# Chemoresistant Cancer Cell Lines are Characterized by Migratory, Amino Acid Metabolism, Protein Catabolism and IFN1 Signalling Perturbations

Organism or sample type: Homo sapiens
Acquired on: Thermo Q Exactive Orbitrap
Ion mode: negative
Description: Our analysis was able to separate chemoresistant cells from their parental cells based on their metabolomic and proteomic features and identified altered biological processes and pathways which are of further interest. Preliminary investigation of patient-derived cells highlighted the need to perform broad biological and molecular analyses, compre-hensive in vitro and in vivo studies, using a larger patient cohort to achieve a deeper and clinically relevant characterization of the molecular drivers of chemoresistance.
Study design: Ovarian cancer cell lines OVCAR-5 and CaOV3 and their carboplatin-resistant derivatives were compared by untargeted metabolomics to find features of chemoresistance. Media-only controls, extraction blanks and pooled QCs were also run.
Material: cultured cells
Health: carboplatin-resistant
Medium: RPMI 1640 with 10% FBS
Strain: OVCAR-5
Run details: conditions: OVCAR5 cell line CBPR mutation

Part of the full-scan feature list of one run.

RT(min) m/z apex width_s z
27.33 269.2118 7.4e5 33 -
27.33 472.6640 6.9e5 20 -
27.33 204.8725 5.3e5 18 -
27.33 371.2177 3.6e5 51 -
27.33 138.0193 3.4e5 21 -
27.34 182.0091 1.2e6 19 -
27.34 474.6620 5.9e5 20 -
27.34 387.7280 4.6e5 17 -
27.34 206.8706 4.0e5 22 -
27.34 215.8365 2.3e5 13 -
27.36 563.5947 2.4e5 22 -
27.37 775.4721 1.5e6 27 1
27.37 221.1543 1.4e6 27 -
27.37 381.7334 1.2e6 19 -
27.37 286.1767 9.8e5 36 -
27.37 550.3082 6.6e5 26 -
27.37 213.1602 3.0e5 23 -
27.37 476.6601 2.9e5 19 -
27.37 391.2955 2.6e5 28 -
27.37 225.1238 2.5e5 13 -
27.39 235.1699 2.2e6 31 -
27.39 235.1209 1.5e6 25 1
27.39 237.1240 1.4e6 36 -
27.39 286.2381 1.3e6 25 1
27.39 189.1312 1.2e6 25 -
27.39 492.8697 4.9e5 25 -
27.39 145.1231 4.2e5 21 -
27.39 276.1962 4.2e5 20 -
27.39 470.6657 3.8e5 20 -
27.39 314.2695 2.8e5 17 -
27.39 258.2064 2.8e5 15 -
27.39 251.1647 2.7e5 15 -
27.40 292.1913 1.3e6 23 -
27.40 281.2481 1.1e6 25 -
27.40 160.0764 6.0e5 21 -
27.40 133.0656 4.0e5 18 -
27.40 230.1755 3.8e5 20 -
27.40 191.1103 2.6e5 30 -
27.40 494.8670 2.6e5 14 -
27.40 138.9825 2.5e5 22 -
